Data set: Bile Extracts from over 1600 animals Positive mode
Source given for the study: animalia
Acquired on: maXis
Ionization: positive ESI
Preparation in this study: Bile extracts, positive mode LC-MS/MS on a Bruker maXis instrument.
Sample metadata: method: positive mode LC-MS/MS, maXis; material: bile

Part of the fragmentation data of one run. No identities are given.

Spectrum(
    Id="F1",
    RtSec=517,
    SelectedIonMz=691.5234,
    peak_mz=[691.525,689.510,184.064,673.528,688.476,674.509,673.461,688.556,175.141,670.573,159.121,675.547,689.277,216.918,688.384,671.510,688.607,553.438,671.584,200.937,226.941,148.099,672.514,121.099,161.121,207.033,294.921,454.276],
    height=[100,39,13,8,5,4,4,4,3,3,3,3,3,2,2,2,2,2,2,2,2,2,2,2,2,2,2,2]
)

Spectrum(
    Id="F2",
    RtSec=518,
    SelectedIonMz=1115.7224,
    peak_mz=[1115.730,722.554,811.587,264.275,574.524,186.067,204.092,723.546,226.942,430.906,810.605,226.963,810.540,617.362,200.950,1113.792,226.889,744.238,589.462,669.877,614.478,597.446,135.001,680.570,146.964,666.548],
    height=[100,9,8,7,7,6,5,5,5,4,4,4,4,4,4,4,4,4,4,4,4,3,3,3,3,3]
)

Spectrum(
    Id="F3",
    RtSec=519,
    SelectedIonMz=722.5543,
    peak_mz=[722.553,184.069,719.558,719.534,720.560,720.533,158.959,719.438,200.941,542.474,705.539,186.079,657.452,718.551,284.294,690.551,689.488,719.375,183.083,100.074,594.510,109.098,480.313,261.133,538.525,378.922,545.481,701.524],
    height=[100,22,9,9,6,5,3,3,2,2,2,2,2,2,2,1,1,1,1,1,1,1,1,1,1,1,1,1]
)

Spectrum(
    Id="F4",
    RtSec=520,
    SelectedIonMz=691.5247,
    peak_mz=[691.526,689.509,673.502,184.075,216.917,121.098,688.371,689.376,689.609,158.959,688.467,688.590,226.923,674.535,688.527,109.091,277.155,121.063,148.925,687.464,220.108,226.953,423.335,227.947,284.839,335.223,395.241,419.291],
    height=[100,36,8,7,6,5,5,5,5,4,3,3,3,3,3,2,2,2,2,2,2,2,2,2,2,2,2,2]
)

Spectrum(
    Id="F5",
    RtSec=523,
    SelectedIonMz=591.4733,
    peak_mz=[591.470,589.459,589.423,523.408,589.344,200.948,189.131,252.853,313.206,320.863,588.580,142.939,589.293,571.554,576.491,294.909,399.312,268.294,293.264,527.258,312.319,588.516,349.271,205.160],
    height=[100,31,21,7,7,6,4,4,4,4,3,3,3,3,3,3,3,3,3,3,3,3,3,2]
)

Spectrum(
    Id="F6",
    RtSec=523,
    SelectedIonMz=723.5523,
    peak_mz=[723.544,721.535,184.069,262.244,264.258,721.442,720.511,244.975,706.554,158.952,720.613,140.045,243.059,690.478,99.043,686.440,542.508,486.464,190.926,360.695,719.521,104.098,282.287,589.435,200.949,352.897,107.063,226.954],
    height=[100,58,27,23,16,15,15,14,9,8,8,8,7,7,7,7,7,7,6,6,6,6,6,6,6,6,6,6]
)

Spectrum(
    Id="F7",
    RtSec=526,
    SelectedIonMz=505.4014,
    peak_mz=[505.399,503.401,503.540,503.460,184.886,142.936,503.311,252.871,503.256,465.344,232.075,208.177,142.910,343.351,132.092,237.114],
    height=[100,17,12,8,7,6,4,3,3,3,3,3,3,3,3,3]
)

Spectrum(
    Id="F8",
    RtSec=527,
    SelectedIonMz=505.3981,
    peak_mz=[505.399,503.394,503.524,184.859,184.880,142.935,146.090,107.080,149.105,168.077,465.315,215.125,143.090,231.162],
    height=[100,10,8,6,6,6,5,4,4,4,4,4,4,4]
)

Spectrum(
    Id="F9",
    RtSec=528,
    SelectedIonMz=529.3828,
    peak_mz=[529.385,200.950,527.523,265.075,527.406,526.529,455.332,158.958,221.083,238.253,226.956,263.076,222.065,134.997,142.921,510.466],
    height=[100,23,19,12,11,10,10,7,7,7,6,6,5,5,5,5]
)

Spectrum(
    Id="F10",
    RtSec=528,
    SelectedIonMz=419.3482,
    peak_mz=[153.050,321.139,221.054,419.353,146.979,154.056,322.137,203.044,206.149,216.919,111.032,167.071,402.373,264.246,142.084,294.185],
    height=[100,21,18,15,15,15,10,7,6,6,5,5,3,3,3,3]
)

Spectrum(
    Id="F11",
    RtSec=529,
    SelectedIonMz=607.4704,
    peak_mz=[607.468,200.949,605.447,589.457,165.085,590.461,469.368,604.446,366.199,469.333,336.924,605.321,470.345,605.590,123.042,605.268,207.091,587.435],
    height=[100,6,6,5,2,2,2,1,1,1,1,1,1,1,1,1,1,1]
)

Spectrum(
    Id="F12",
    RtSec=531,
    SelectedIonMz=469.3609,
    peak_mz=[469.361,329.172,189.015,171.002,467.343,330.176,200.947,172.004,330.159,203.071,441.276,190.017,352.279,187.051],
    height=[100,61,58,12,10,8,8,8,7,6,6,5,5,5]
)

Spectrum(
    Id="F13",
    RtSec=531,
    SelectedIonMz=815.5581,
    peak_mz=[184.070,815.562,812.608,811.620,813.552,185.074,813.646,146.978],
    height=[100,56,5,5,5,5,5,3]
)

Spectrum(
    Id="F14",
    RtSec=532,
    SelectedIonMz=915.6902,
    peak_mz=[469.328,470.331,329.169,471.339,189.014],
    height=[100,32,10,6,2]
)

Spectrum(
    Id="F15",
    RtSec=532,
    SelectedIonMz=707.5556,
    peak_mz=[707.557,705.526,689.545,704.540,690.539,704.442,469.327,689.450,690.588,200.947,427.279,263.124,226.951,265.141,216.919,691.544,184.071,689.404,688.516,639.511,703.507,687.555,117.092,658.529,164.120,301.151,679.477,703.565],
    height=[100,27,13,8,5,5,5,4,4,3,3,2,2,2,2,2,2,2,2,2,2,2,2,1,1,1,1,1]
)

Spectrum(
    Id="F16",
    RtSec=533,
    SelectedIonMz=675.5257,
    peak_mz=[675.532,673.516,200.951,657.521,607.440,658.534,672.508,137.124,673.406,672.551,608.462,656.493,617.489,107.082,672.634,656.545,264.263,673.652,161.135,349.324,671.478,411.319,609.478,357.252,263.098,147.109,655.505,638.540],
    height=[100,50,25,16,15,12,10,8,6,6,6,5,5,5,5,5,4,4,4,4,4,4,4,4,4,4,3,3]
)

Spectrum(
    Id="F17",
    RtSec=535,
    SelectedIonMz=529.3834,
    peak_mz=[529.386,513.401,455.362,205.078,221.068,515.490,527.523,247.103,497.486,206.090,388.280,527.386,499.350,346.238,158.968,335.244,527.449],
    height=[100,16,14,11,9,8,7,7,6,6,5,5,5,5,5,4,4]
)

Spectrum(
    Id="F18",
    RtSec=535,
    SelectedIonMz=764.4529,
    peak_mz=[764.452,526.252,527.263,184.069,762.600,528.255,761.609,761.562,762.554,760.561,760.604,529.265,527.169,226.951,529.191],
    height=[100,68,22,9,7,6,6,5,5,3,3,2,2,2,1]
)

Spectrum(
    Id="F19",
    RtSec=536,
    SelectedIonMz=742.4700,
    peak_mz=[486.265,148.001,487.271,264.269,504.272,617.454,488.275,505.281,505.260,149.001,361.251,252.270,618.452,546.531,486.139,724.477,724.439,489.262,725.449,522.293,607.457,299.063,523.289,534.516,200.955,265.268,506.280,675.531],
    height=[100,60,27,20,18,12,7,6,6,5,5,4,4,4,4,4,4,3,3,3,3,3,3,3,3,3,3,2]
)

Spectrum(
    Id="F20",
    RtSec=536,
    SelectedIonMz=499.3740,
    peak_mz=[499.376,233.077,158.959,226.953,469.371,234.075,497.380,203.068,453.337,453.298,467.357,430.354,429.319,453.256,192.071,468.369,466.366,227.170,347.288,458.353,226.887,191.067,177.167,470.324,457.354,202.051,227.952,471.373],
    height=[100,49,33,16,14,10,9,9,8,8,8,7,7,6,6,6,6,6,6,6,5,5,5,5,5,5,5,5]
)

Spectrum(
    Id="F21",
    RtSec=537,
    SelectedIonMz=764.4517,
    peak_mz=[526.254,764.450,527.259,761.576,184.072,527.196,528.251,526.162,762.560,226.951,760.585,761.484,760.526,761.440],
    height=[100,94,26,9,9,8,8,8,7,3,3,3,2,2]
)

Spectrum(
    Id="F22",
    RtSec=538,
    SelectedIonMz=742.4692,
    peak_mz=[486.264,148.001,487.269,264.266,504.276,488.266,617.455,742.466,505.271,486.169,724.452,200.951,282.279,607.470,618.436,504.209,361.251,522.295,675.538,164.921,265.260,739.531,739.508,411.313,725.456,619.460,546.525,252.270],
    height=[100,53,26,22,20,9,8,7,7,6,5,5,4,4,4,4,4,3,3,3,3,3,3,3,2,2,2,2]
)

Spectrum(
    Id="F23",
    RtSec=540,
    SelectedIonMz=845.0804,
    peak_mz=[845.085,843.575,842.597,841.614,842.638,841.569,842.543,226.954,841.505,207.060,117.088,841.165,215.143,843.402,184.056,170.069,186.122,841.703,707.553,573.228,842.775,505.338,843.131,200.947,680.451,842.363,447.310,779.611],
    height=[100,6,4,3,3,3,3,2,2,2,2,2,1,1,1,1,1,1,1,1,1,1,1,1,1,1,1,1]
)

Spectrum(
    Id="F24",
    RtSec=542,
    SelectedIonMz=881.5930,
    peak_mz=[881.592,879.564,146.981,849.555,877.552,878.563,850.570,811.585,879.434,751.541,216.930,270.981,257.081,752.531,812.601,226.949,336.918,812.523,847.532,810.573,605.540,845.055,200.954,750.583,752.598,848.597,628.536,404.899],
    height=[100,48,18,15,15,14,13,10,10,9,9,9,8,7,7,6,6,6,6,6,6,6,6,6,6,5,5,5]
)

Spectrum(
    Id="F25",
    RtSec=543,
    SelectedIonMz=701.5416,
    peak_mz=[701.547,699.528,226.948,158.962,184.069,698.522,657.520,200.945,657.476,655.498,699.358,667.600,669.498,149.121,564.485,177.163,221.113,698.602,683.546,215.141,205.122,658.510,533.393,465.276,698.401,107.064,222.865,355.066],
    height=[100,38,16,12,9,7,7,5,5,5,4,4,4,4,4,4,3,3,3,3,3,3,3,3,3,3,3,3]
)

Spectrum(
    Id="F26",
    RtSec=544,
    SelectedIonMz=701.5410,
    peak_mz=[701.544,699.530,184.070,226.950,699.443,578.504,698.622,657.524,667.587,158.956,430.901,685.495,698.489,698.551,658.530,137.099,576.501,149.135,184.043,683.563,698.439,259.162,201.162,657.464,681.582,176.105,601.493,121.063],
    height=[100,39,13,12,10,5,4,4,3,3,3,3,3,3,3,3,3,2,2,2,2,2,2,2,2,2,2,2]
)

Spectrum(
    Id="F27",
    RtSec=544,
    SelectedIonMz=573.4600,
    peak_mz=[573.458,571.462,571.588,200.952,571.556,158.964,134.092,176.049,533.384,291.280,172.076,332.255,300.272,409.219,200.926,521.339,127.083,214.146,248.134,299.295,570.725,147.101,571.058,571.314],
    height=[100,12,12,9,8,5,5,5,5,4,4,4,4,4,4,4,4,4,4,4,4,3,3,3]
)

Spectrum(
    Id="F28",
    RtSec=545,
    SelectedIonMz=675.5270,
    peak_mz=[675.529,673.515,657.517,658.522,672.501,659.531,655.493,673.385,200.946,656.485,657.404,672.438,604.530,658.433,656.537,121.099,226.952,193.117,673.645,355.259,605.516,232.133,658.301,376.293,660.521,271.194,673.256,615.447],
    height=[100,24,18,7,4,3,3,2,2,2,1,1,1,1,1,1,1,1,1,1,1,1,1,1,1,1,1,1]
)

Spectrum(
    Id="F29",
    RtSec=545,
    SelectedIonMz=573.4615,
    peak_mz=[573.461,571.561,571.431,571.507,275.265,372.364,167.089,421.323,163.151,323.313,164.922,95.083,556.389,265.192,379.032,234.104,265.283,351.206,556.460],
    height=[100,9,7,5,4,4,4,4,4,4,4,4,4,4,3,3,3,3,3]
)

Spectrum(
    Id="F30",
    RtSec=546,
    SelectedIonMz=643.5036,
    peak_mz=[643.502,164.919,578.511,142.929,641.489,576.467,584.477,640.493,577.496,626.514,511.243,573.466,162.093,640.539,145.099,641.547,579.287,203.174,125.092,160.107,145.058,232.890,573.423,264.265,579.449,159.102,578.410,357.219],
    height=[100,18,17,13,13,9,9,7,7,6,6,6,5,5,4,4,4,4,4,4,4,4,4,4,3,3,3,3]
)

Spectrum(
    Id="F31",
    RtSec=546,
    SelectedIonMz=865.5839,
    peak_mz=[865.593,863.573,226.945,158.959,834.567,833.578,862.561,862.608,657.528,591.475,243.063,223.123,835.566,592.482,861.600,861.559,803.547,862.652,805.527,706.465,863.410,258.073,217.172,242.039,505.310,836.561,216.923,272.098],
    height=[100,33,12,9,6,5,4,4,4,4,4,3,3,3,3,3,3,3,3,3,3,2,2,2,2,2,2,2]
)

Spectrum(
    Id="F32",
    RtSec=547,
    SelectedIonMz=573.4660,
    peak_mz=[573.459,164.918,571.414,148.077,542.417,571.567,264.270,247.168,142.938,240.033,556.468,235.147,166.923,232.151,252.265,429.451,135.079,437.200,129.058,191.016,253.213,164.878,224.209,250.187,255.203,370.289,162.061],
    height=[100,14,9,8,6,6,6,5,5,5,5,4,4,4,4,4,4,4,4,4,4,4,4,4,4,4,4]
)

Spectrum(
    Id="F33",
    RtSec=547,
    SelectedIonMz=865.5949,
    peak_mz=[865.598,863.585,833.574,862.558,226.948,243.064,834.570,243.135,563.358,737.481,861.570,849.656,313.196,175.129,837.571,806.576,389.250,621.417,863.387,164.911,390.254,795.523,175.103,863.685,418.276,789.523,481.341,679.433],
    height=[100,24,10,8,7,7,7,5,5,5,5,5,5,5,4,4,4,4,4,4,4,4,4,4,4,3,3,3]
)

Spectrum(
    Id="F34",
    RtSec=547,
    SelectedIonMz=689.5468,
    peak_mz=[689.544,687.549,686.550,687.471,686.426,687.390,251.109,173.125,225.046,134.101,685.517,685.582,166.908,419.259,231.170,121.084,149.108,191.120,627.511,124.040,257.219,105.063,631.499,109.096,452.360,548.370,671.485,148.088],
    height=[100,32,23,9,4,4,3,3,3,3,3,3,3,2,2,2,2,2,2,2,2,2,2,2,2,2,2,2]
)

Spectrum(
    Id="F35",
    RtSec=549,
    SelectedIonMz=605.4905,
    peak_mz=[605.491,573.454,603.519,145.101,109.094,189.162,264.267,603.463,107.958,191.174,239.093,111.096],
    height=[100,7,7,5,4,4,3,3,3,3,3,3]
)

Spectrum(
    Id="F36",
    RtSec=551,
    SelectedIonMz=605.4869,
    peak_mz=[605.485,161.129,603.516,603.470,159.116,208.135,295.249,345.266,589.463],
    height=[100,5,5,4,4,4,3,3,3]
)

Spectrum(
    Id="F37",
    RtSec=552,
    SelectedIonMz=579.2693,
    peak_mz=[164.918,142.935,577.496,576.511,175.150,166.921,109.097,149.128,511.284,160.944,116.072,576.399],
    height=[100,24,11,8,5,4,4,4,3,3,3,3]
)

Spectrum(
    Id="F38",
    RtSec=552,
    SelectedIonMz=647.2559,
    peak_mz=[164.916,142.935,232.906,135.112,166.908,264.256,191.164,151.046,420.356,140.070,396.358],
    height=[100,35,23,8,8,7,6,6,6,5,5]
)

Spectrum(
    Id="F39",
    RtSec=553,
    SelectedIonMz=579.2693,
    peak_mz=[164.919,142.934,164.886,576.487,577.488,149.129,165.918,142.864,576.444,109.100],
    height=[100,29,12,9,8,3,3,2,2,2]
)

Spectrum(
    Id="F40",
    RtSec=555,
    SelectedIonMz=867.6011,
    peak_mz=[867.608,865.593,833.550,835.580,864.526,865.440,863.573,864.600,836.597,243.059,834.556,441.229,509.294,834.509,657.535,149.135,161.130,781.544,808.564,411.352,865.347,521.295,257.075,792.553,183.060,791.552,831.523,659.504],
    height=[100,89,8,7,6,6,5,5,5,4,4,4,4,4,3,3,3,3,3,3,3,3,2,2,2,2,2,2]
)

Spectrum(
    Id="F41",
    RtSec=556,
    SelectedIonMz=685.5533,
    peak_mz=[685.553,683.542,329.245,683.439,682.490,397.289,682.534,201.163,682.568,397.320,641.491,119.079,161.104,147.112,233.152,385.280,109.090,652.524,667.568,379.295,149.123,322.305,528.295,106.073,193.150,465.351,123.110,150.135],
    height=[100,23,9,8,7,6,6,4,4,4,4,4,4,4,4,4,3,3,3,3,3,3,3,3,3,3,3,3]
)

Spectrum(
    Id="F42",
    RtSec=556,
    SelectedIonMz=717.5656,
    peak_mz=[717.571,164.917,232.907,715.550,714.535,497.277,142.935,364.293,498.286,617.475,149.126,300.892,557.427,515.430,714.366,166.917,312.272,183.099,516.432,698.567,715.328,121.097,699.553,713.534,201.154,309.220,173.133,137.088],
    height=[100,41,32,27,12,12,11,7,5,4,3,3,3,3,3,3,3,3,2,2,2,2,2,2,2,2,2,2]
)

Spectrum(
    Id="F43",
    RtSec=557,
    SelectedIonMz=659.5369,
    peak_mz=[659.535,657.518,313.212,381.280,591.475,517.400,656.502,184.062,337.240,449.348,285.222,161.132,657.329,149.133,233.142,449.314,145.099,189.164,382.280,656.602,657.615,135.110,195.099,302.210,95.077,133.101,160.121,163.143],
    height=[100,73,6,6,5,4,4,3,2,2,2,2,2,2,2,2,2,2,2,2,2,2,2,2,2,2,2,1]
)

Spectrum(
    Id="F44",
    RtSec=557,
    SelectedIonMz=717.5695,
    peak_mz=[717.576,164.918,715.558,232.905,142.935,164.883,714.534,497.269,715.423,183.096,364.306,133.099,166.908,515.424,201.163,714.464,197.078,245.225,686.555,161.120,515.403,685.571,673.495,697.571,140.068,685.502,185.126,715.324],
    height=[100,31,31,27,8,7,6,6,4,4,3,3,3,3,3,3,2,2,2,2,2,2,2,2,2,2,2,2]
)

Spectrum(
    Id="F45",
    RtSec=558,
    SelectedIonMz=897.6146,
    peak_mz=[897.622,895.597,895.548,894.643,863.587,865.579,866.540,824.582,893.563,161.123,621.431,866.617,867.537,241.054,362.922,822.570,867.592,895.729,184.067,796.525,235.047,689.544,895.344,226.940,657.517,290.068,197.079,701.521],
    height=[100,42,21,8,6,6,5,5,4,3,3,3,3,3,3,3,3,3,3,3,3,3,3,3,3,2,2,2]
)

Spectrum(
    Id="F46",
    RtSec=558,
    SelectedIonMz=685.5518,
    peak_mz=[685.548,683.531,261.176,682.540,682.504,329.245,657.533,109.095,164.916,533.426,232.910,261.140,658.499,379.295,447.352,601.482,669.568,534.439,560.480,602.513,245.134,465.378,535.378,658.561,399.305,159.119,324.256,329.192],
    height=[100,19,8,6,4,4,4,4,4,3,3,3,3,2,2,2,2,2,2,2,2,2,2,2,2,2,2,2]
)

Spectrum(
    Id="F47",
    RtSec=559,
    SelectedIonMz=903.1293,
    peak_mz=[903.126,899.604,900.609,901.620,463.371,898.586,901.542,898.621,901.477,835.664,464.379,215.144,836.589,164.916,226.940,835.578,836.695,575.416,679.447,273.189,833.592,157.095,884.626,868.585,851.554,901.094,837.624,111.068],
    height=[100,44,34,29,15,10,9,9,8,5,5,4,4,4,4,4,4,3,3,3,3,3,3,3,3,3,3,3]
)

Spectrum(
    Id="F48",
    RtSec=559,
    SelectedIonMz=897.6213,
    peak_mz=[897.610,895.606,865.587,894.610,894.559,866.593,893.580,864.576,863.591,823.560,895.445,563.380,867.612,261.052,235.088,226.937,817.547,229.046,687.556,895.381,894.681,835.579,197.067,505.307,183.064,157.124,838.588,355.066],
    height=[100,43,13,10,9,8,6,5,4,4,4,4,4,4,3,3,3,3,3,3,3,3,3,3,3,3,3,3]
)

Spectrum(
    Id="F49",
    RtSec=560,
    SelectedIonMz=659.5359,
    peak_mz=[659.535,657.518,245.145,657.336,585.465,656.520,246.148,591.478,592.471,313.217,586.435,449.335],
    height=[100,39,6,2,2,1,1,1,1,1,1,1]
)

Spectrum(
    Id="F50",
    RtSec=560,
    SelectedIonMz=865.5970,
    peak_mz=[865.597,863.579,833.554,835.587,863.505,835.543,834.590,257.075,836.596,453.203,862.543,805.580,243.062,231.062,833.470,657.521,793.550,244.060,791.573,807.575,806.574,837.598,521.290,522.299,861.620,794.568,725.497,727.483],
    height=[100,11,5,5,4,3,3,3,3,2,2,2,2,2,2,2,2,2,2,2,2,2,2,2,2,1,1,1]
)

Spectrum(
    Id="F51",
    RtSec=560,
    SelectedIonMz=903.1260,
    peak_mz=[903.128,899.629,900.600,901.618,226.948,899.497,898.623,901.442,901.507,186.120,836.677,900.448,389.243,158.958,899.419,679.462,898.496,294.943,795.550,505.341,304.728,898.557,142.935,835.688,232.915,703.552,281.184,511.280],
    height=[100,15,12,9,5,3,2,2,2,2,2,1,1,1,1,1,1,1,1,1,1,1,1,1,1,1,1,1]
)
